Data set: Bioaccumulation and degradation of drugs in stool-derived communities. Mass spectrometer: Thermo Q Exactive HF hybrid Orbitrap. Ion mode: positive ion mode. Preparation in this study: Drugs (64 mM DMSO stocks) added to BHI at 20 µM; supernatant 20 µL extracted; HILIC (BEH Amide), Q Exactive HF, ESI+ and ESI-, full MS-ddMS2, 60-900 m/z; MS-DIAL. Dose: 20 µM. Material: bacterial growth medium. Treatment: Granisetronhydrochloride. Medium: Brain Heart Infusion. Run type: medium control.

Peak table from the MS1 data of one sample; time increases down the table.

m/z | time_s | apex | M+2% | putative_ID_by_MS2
79.0217 | 69 | 4.8e7 | - |
212.1030 | 70 | 6.9e7 | - | C9H14N3O3+
79.0216 | 70 | 5.2e7 | - |
195.0765 | 70 | 2.6e7 | - | C9H11N2O3+
226.1187 | 70 | 1.7e7 | - | C10H16N3O3+
184.1081 | 70 | 1.1e7 | - | C8H14N3O2+
74.0969 | 70 | 5.1e6 | - |
245.0955 | 71 | 5.9e7 | 5 | C10H17N2O3S+
181.0972 | 71 | 8.7e6 | - | C9H13N2O2+
290.1533 | 71 | 5.8e6 | 6 | C12H24N3O3S+
137.1074 | 72 | 4.1e7 | - | C8H13N2+
149.1074 | 73 | 1.0e7 | - | C9H13N2+
79.0217 | 73 | 4.1e7 | - |
88.1125 | 73 | 6.8e6 | - |
276.1344 | 75 | 4.4e7 | 1 | C14H18N3O3+
228.1343 | 75 | 8.7e6 | - | C10H18N3O3+
259.1078 | 75 | 5.3e6 | - |
118.0865 | 76 | 5.6e6 | - |
86.0604 | 76 | 9.9e6 | - |
147.0764 | 76 | 9.1e6 | - |
183.1128 | 76 | 7.0e6 | - |
74.0969 | 76 | 5.0e6 | - |
79.0216 | 77 | 3.3e7 | - |
206.1024 | 77 | 1.4e7 | 2 | C8H16NO5+
86.0604 | 78 | 6.7e6 | - |
124.0871 | 79 | 1.1e7 | - | C6H10N3+
102.1280 | 79 | 7.5e6 | - | C6H16N+
167.1179 | 79 | 6.8e6 | - | C9H15N2O+
123.0918 | 81 | 3.1e7 | - | C7H11N2+
118.0864 | 83 | 7.8e6 | - |
427.2551 | 83 | 6.5e6 | - |
227.1026 | 83 | 2.8e7 | - |
135.0917 | 83 | 7.8e6 | - |
234.0849 | 84 | 4.9e6 | - |
124.0871 | 85 | 1.0e7 | - | C6H10N3+
313.2190 | 85 | 6.6e6 | - |
158.0812 | 86 | 2.1e7 | - | C7H12NO3+
109.0763 | 86 | 1.6e7 | - | C6H9N2+
313.2021 | 87 | 1.1e9 | 2 | Granisetron, C18H24N4O [M+H]+
212.1030 | 87 | 5.4e7 | - | C9H14N3O3+
